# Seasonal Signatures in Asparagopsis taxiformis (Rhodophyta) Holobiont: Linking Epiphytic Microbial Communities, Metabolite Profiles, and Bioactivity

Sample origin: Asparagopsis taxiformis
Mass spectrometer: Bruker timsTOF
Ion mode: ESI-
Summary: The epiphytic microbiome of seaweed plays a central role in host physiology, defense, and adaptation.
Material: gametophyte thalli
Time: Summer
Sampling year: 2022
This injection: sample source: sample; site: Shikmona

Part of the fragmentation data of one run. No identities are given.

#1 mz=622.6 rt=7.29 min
126.9	100
214.8	30
216.8	20

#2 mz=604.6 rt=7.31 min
126.9	100
170.8	38
361.9	29

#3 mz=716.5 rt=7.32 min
116.9	17
126.9	33
170.7	14
172.8	13
214.8	38
216.8	100
218.8	43
268.9	13
296.8	25
335.8	14
350.8	16
378.8	16
520.7	13
558.6	32
714.7	16

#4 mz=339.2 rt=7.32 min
231.2	11
339.2	100

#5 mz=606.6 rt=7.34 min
126.9	100
182.8	40

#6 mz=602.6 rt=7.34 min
126.9	100
387.8	71

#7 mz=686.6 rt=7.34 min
116.9	24
126.9	100

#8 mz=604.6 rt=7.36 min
126.9	100
348.9	14

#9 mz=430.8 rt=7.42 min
350.9	100

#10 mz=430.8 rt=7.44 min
341.3	29
348.9	38
350.9	100

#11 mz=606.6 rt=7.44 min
126.9	100
401.0	9

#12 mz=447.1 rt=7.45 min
126.9	100

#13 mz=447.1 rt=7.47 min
126.9	100

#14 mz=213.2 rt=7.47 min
213.2	100

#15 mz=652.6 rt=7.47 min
126.9	100
159.8	15
160.8	17
162.8	15
240.7	17
576.6	25

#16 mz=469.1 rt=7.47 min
126.9	100
408.3	52
409.3	45

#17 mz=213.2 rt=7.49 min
170.8	57
213.2	100

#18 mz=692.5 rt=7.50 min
116.9	35
158.8	100
160.8	97
172.8	25
218.8	25
236.8	51
238.8	92
276.8	25
358.8	25
360.8	41
452.8	28
454.8	57

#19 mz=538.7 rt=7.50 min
126.9	100

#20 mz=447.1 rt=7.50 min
126.9	100

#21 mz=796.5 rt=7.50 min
116.9	22
126.9	100
496.7	15
541.7	19
638.5	17

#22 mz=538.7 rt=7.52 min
126.9	100

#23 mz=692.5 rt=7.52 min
116.9	58
126.9	76
160.8	54
236.8	100
238.8	93
284.3	33
361.1	30
407.6	46
474.7	39

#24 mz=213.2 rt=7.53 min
170.8	28
213.2	100

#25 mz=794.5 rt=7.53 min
116.9	26
126.9	100
170.9	20
182.8	22
261.1	28
416.8	21
496.7	24
600.6	23
636.5	32
638.5	32

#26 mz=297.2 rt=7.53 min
297.2	100

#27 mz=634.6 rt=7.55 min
126.9	100
230.8	11
346.9	17
348.9	20
412.7	32
414.7	40
416.7	13
470.7	8
494.7	32
494.7	38
496.7	40

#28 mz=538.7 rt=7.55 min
126.9	100

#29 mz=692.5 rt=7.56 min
126.9	100
158.8	50
160.8	52
236.8	27
238.8	45
250.8	31
441.7	25
474.7	31

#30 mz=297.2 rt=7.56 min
297.2	100

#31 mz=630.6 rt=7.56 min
126.9	42
412.7	52
490.7	47
492.7	48
494.7	100

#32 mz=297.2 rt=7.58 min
253.3	18
297.2	100

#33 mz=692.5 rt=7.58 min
116.9	30
126.9	100
158.8	96
160.8	47
172.8	44
182.8	31
221.1	25
236.8	38
238.8	93
240.8	34
284.9	30
452.8	30
474.7	37

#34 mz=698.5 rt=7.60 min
126.9	31
158.8	48
160.8	100
162.8	70
238.8	42
240.8	85
242.7	51
252.8	30
282.9	23
312.3	29
360.8	21
362.8	19
398.8	22
442.7	20
454.8	19
536.7	21
538.7	22

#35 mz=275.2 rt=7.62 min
203.2	100

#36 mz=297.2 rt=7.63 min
297.2	100

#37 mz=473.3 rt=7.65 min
473.3	100

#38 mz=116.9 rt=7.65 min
116.9	100

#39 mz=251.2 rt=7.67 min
251.2	100

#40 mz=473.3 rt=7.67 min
172.9	13
473.3	100
